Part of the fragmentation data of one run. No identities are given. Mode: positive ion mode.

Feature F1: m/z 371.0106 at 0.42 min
# Ion m/z  I(rel)
157.0180  1000
217.0209  733
139.0077  442
120.9968  268
292.9962  197
199.0122  190
158.0189  143
311.0048  132
159.0156  80
219.0177  70

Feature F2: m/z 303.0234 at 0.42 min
# Ion m/z  I(rel)
225.0096  1000
165.0065  798
155.0225  586
137.0119  543
119.0012  507
146.9961  429
183.0174  422
103.0060  389
226.0120  121
227.0067  106

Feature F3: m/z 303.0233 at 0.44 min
# Ion m/z  I(rel)
225.0098  1000
155.0224  746
165.0068  706
119.0011  595
137.0120  565
183.0169  526
103.0063  382
146.9964  364
226.0112  140
227.0066  133

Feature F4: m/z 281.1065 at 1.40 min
# Ion m/z  I(rel)
123.0792  1000
281.1060  522
82.0526  125
122.0732  102
165.0775  65
81.0438  62
124.0854  39
160.0475  39

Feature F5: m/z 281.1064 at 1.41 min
# Ion m/z  I(rel)
123.0800  1000
281.1057  549
122.0721  152
82.0529  132

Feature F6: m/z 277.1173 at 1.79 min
# Ion m/z  I(rel)
107.0490  1000
136.0756  860
277.1171  766
86.0606  477
91.0538  197
171.0760  185
137.0787  90
108.0531  64
119.0495  57
170.0663  49

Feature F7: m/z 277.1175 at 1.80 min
# Ion m/z  I(rel)
107.0491  1000
136.0758  686
277.1178  667
86.0602  384
91.0540  136
171.0757  133
249.1233  69
170.0688  48
129.0668  44
108.0536  40

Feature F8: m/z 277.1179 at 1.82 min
# Ion m/z  I(rel)
107.0495  1000
136.0761  873
277.1177  672
86.0599  588
91.0552  213
171.0759  205
147.0443  136
119.0475  86
170.0698  73
137.0790  64

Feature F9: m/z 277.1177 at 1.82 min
# Ion m/z  I(rel)
107.0492  1000
136.0761  977
277.1171  831
86.0607  498
91.0542  143
171.0768  128
249.1209  90
114.0546  76
119.0494  64
170.0692  60

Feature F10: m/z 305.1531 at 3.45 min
# Ion m/z  I(rel)
227.1389  1000
86.0601  115
79.0213  112
228.1416  65
114.0549  34

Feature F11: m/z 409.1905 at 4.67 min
# Ion m/z  I(rel)
123.0797  1000
124.0871  734
110.0721  653
409.1898  532
122.0727  165
144.0473  93
137.0813  69
221.1432  49
282.1114  47
283.1298  35

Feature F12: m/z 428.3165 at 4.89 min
# Ion m/z  I(rel)
428.3169  1000
98.0965  69
130.0678  55
206.1893  22

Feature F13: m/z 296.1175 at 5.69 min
# Ion m/z  I(rel)
212.0600  1000
296.1182  163
278.1071  149
164.0561  77
180.0097  63
105.0348  51
213.0628  36
138.0552  33

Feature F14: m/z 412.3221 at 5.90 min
# Ion m/z  I(rel)
412.3219  1000
98.0966  263

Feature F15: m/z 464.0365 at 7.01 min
# Ion m/z  I(rel)
404.0318  1000
134.9568  350
152.9673  283
262.0902  245
386.0221  228
322.0597  212
280.1028  169
405.0337  151
116.0542  130
406.0280  128

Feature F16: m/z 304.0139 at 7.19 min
# Ion m/z  I(rel)
270.9787  1000
243.9935  708
286.0024  550
167.9957  172
195.9887  155
269.9727  145
228.9684  136
237.9984  88
304.0128  84
210.0026  80

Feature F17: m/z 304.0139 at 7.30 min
# Ion m/z  I(rel)
243.9926  1000
286.0024  834
304.0136  498
288.9902  368
195.9889  261
270.9783  251
167.9938  211
228.9700  130
166.0322  127
229.9743  121

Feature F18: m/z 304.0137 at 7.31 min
# Ion m/z  I(rel)
243.9920  1000
286.0023  685
304.0138  424
288.9898  405
270.9788  224
195.9891  165
167.9952  156
185.9505  126
199.9656  124
210.0066  104

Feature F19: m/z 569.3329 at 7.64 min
# Ion m/z  I(rel)
569.3331  1000
169.0763  563
132.0665  119
168.0704  30
183.0909  30
551.3258  29
60.0451  27
170.0786  27
241.0950  27
109.1013  21

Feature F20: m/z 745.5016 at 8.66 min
# Ion m/z  I(rel)
240.1598  1000
172.0974  382
150.0919  243
241.1628  94
254.1759  71
113.0604  67
574.4102  64
95.0492  40

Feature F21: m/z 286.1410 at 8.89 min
# Ion m/z  I(rel)
88.0224  1000
204.0626  391
159.0039  311
241.0833  294
196.0248  200
286.1398  165
115.0340  159
146.1538  102
115.9639  63
167.9967  63

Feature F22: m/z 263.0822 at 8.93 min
# Ion m/z  I(rel)
140.0502  1000
167.0601  934
185.0708  833
213.0663  334
263.0811  157
186.0754  107
141.0534  61
158.0578  53
168.0669  46

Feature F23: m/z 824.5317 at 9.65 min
# Ion m/z  I(rel)
502.2995  1000
423.3233  540
308.2591  531
280.2644  332
379.2962  169
503.3022  157
424.3267  113
70.0655  80
309.2625  67
281.2694  37

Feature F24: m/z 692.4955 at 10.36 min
# Ion m/z  I(rel)
89.0606  1000
692.4935  890
261.2220  688
133.0871  678
305.2490  312
85.1025  242
121.0662  231
165.0920  175
147.0811  167
87.0451  118

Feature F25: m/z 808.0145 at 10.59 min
# Ion m/z  I(rel)
409.3072  1000
294.2435  448
266.2483  300
410.3104  195
365.2807  185
808.0145  180
423.3240  68
295.2468  58
502.2999  52
267.2524  45

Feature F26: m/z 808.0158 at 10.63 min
# Ion m/z  I(rel)
409.3072  1000
294.2436  458
266.2484  333
808.0148  228
410.3104  216
365.2804  197
423.3234  123
295.2472  76
502.2988  70
308.2588  50

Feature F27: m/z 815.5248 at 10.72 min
# Ion m/z  I(rel)
423.3231  1000
308.2592  511
280.2641  334
424.3266  243
379.2965  193
815.5247  169
309.2620  70
502.2993  65
281.2672  51
70.0658  43

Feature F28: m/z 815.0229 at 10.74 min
# Ion m/z  I(rel)
423.3226  1000
308.2591  421
280.2639  299
424.3258  243
815.0226  193
379.2959  191
502.2993  73
309.2622  67
281.2675  40
806.0191  35

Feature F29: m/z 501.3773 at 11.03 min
# Ion m/z  I(rel)
165.0892  1000
325.2343  406
181.1202  232
253.1770  181
89.0605  94
133.0855  87
166.0900  68
326.2375  45
177.1124  44
237.1443  39

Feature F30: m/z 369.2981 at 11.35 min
# Ion m/z  I(rel)
369.2983  1000
86.0964  242
132.1031  233
88.0789  51

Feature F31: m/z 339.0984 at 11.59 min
# Ion m/z  I(rel)
339.0998  1000
257.0212  210
224.0405  152
226.0580  118
213.0509  84
230.0125  80

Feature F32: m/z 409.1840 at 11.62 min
# Ion m/z  I(rel)
172.1161  1000
116.0536  291
204.0884  209
173.1185  71

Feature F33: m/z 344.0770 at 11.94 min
# Ion m/z  I(rel)
321.0612  1000
298.0446  912
323.0558  354
300.0390  230
131.0012  154
303.0508  152
280.0338  141
322.0622  111
149.0122  84
166.9003  82

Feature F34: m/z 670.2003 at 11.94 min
# Ion m/z  I(rel)
466.1120  1000
468.1083  378
172.1162  328
116.0538  286
467.1142  176
128.1443  134
469.1140  48
670.2017  40
281.0404  36

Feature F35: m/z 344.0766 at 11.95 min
# Ion m/z  I(rel)
321.0601  1000
298.0445  854
323.0559  332
300.0422  231
131.0004  164
303.0487  149
189.9838  96
246.0472  88
117.9258  75
280.0358  70

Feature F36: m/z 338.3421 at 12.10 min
# Ion m/z  I(rel)
338.3412  1000
256.2637  289
102.0906  48

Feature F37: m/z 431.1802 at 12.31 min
# Ion m/z  I(rel)
431.1797  1000
415.1485  300
416.1534  138
401.1313  21
417.1457  14
429.3203  13

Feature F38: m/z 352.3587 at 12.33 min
# Ion m/z  I(rel)
352.3565  1000
270.2793  274
88.0759  76
271.2861  26

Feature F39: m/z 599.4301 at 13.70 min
# Ion m/z  I(rel)
599.4297  1000
598.8984  19

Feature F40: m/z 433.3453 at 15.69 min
# Ion m/z  I(rel)
433.3460  1000
433.4642  48

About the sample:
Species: Streptomyces sp. BRA-346
Acquired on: ESI-qQTOF Impact II
Extract: ethyl acetate crude extract
Dose: 50 uM
Treatment: sodium butyrate
Method: positive mode UPLC-MS/MS
Title: Streptomyces sp. BRA-346 ChemicalElicitation Sup
